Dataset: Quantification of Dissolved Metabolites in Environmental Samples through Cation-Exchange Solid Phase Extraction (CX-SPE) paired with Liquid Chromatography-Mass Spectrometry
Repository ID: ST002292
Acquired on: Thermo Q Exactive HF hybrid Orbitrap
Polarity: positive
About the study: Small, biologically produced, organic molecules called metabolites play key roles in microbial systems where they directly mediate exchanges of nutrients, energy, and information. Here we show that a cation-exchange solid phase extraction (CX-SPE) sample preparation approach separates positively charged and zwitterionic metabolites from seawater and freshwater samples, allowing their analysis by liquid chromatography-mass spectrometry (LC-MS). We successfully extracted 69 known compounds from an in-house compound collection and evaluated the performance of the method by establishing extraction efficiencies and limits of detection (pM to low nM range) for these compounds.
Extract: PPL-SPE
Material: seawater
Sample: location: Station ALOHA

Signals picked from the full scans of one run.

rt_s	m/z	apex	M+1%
135	368.170	1.3e5	-
135	316.196	1.3e5	-
135	229.118	1.3e5	-
135	328.196	1.3e5	-
135	250.144	1.3e5	-
135	327.155	1.3e5	-
135	263.139	1.3e5	-
135	300.144	1.3e5	-
135	283.129	1.3e5	-
135	400.197	1.3e5	-
135	396.165	1.3e5	-
135	354.155	1.2e5	-
135	260.150	1.2e5	-
135	235.108	1.2e5	-
135	148.087	1.2e5	-
135	278.160	1.2e5	-
135	330.155	1.2e5	-
135	214.107	1.2e5	-
135	298.129	1.2e5	-
135	328.139	1.2e5	-
135	243.134	1.2e5	-
135	358.187	1.2e5	-
135	193.097	1.2e5	-
135	296.150	1.2e5	-
135	382.186	1.2e5	-
135	290.160	1.2e5	-
135	271.129	1.2e5	-
135	140.034	1.2e5	-
135	410.181	1.2e5	-
135	277.119	1.2e5	-
135	230.139	1.2e5	-
135	316.140	1.1e5	-
135	294.134	1.1e5	-
135	221.129	1.1e5	-
135	328.150	1.1e5	-
135	206.118	1.1e5	-
135	254.139	1.1e5	-
135	311.149	1.1e5	-
135	275.139	1.1e5	-
135	274.128	1.1e5	-
135	414.212	1.1e5	-
135	241.118	1.1e5	-
135	321.145	1.1e5	-
135	242.139	1.1e5	-
135	231.123	1.0e5	-
135	310.129	1.0e5	-
135	97.065	1.0e5	-
135	428.192	1.0e5	-
135	339.155	1.0e5	-
135	372.202	1.0e5	-
135	332.171	1.0e5	-
135	250.107	1.0e5	-
135	326.160	1.0e5	-
135	280.176	1.0e5	-
135	318.155	1.0e5	-
135	245.149	1.0e5	-
135	288.144	1.0e5	-
135	360.166	1.0e5	-
135	304.139	1.0e5	-
135	308.160	9.9e4	-
135	170.081	9.9e4	-
135	270.134	9.9e4	-
135	338.160	9.8e4	-
135	214.144	9.8e4	-
135	244.118	9.8e4	-
135	346.150	9.6e4	-
135	98.061	9.5e4	-
135	414.176	9.5e4	-
135	353.171	9.4e4	-
135	268.155	9.4e4	-
135	337.139	9.3e4	-
135	200.092	9.3e4	-
135	351.155	9.2e4	-
135	334.186	9.1e4	-
135	384.165	9.0e4	-
135	278.139	8.9e4	-
135	426.212	8.9e4	-
135	374.181	8.7e4	-
135	340.140	8.7e4	-
135	268.118	8.6e4	-
135	164.071	8.6e4	-
135	185.129	8.4e4	-
135	308.150	8.4e4	-
135	244.155	8.4e4	-
135	286.165	8.4e4	-
135	181.086	8.3e4	-
135	334.150	8.1e4	-
135	416.192	8.0e4	-
135	292.139	7.9e4	-
135	158.081	7.9e4	-
135	155.082	7.8e4	-
135	348.166	7.7e4	-
135	242.103	7.4e4	-
135	248.113	7.4e4	-
135	241.107	7.4e4	-
135	253.155	7.3e4	-
135	199.097	7.2e4	-
135	205.097	7.2e4	-
135	128.071	7.1e4	-
135	388.197	7.1e4	-
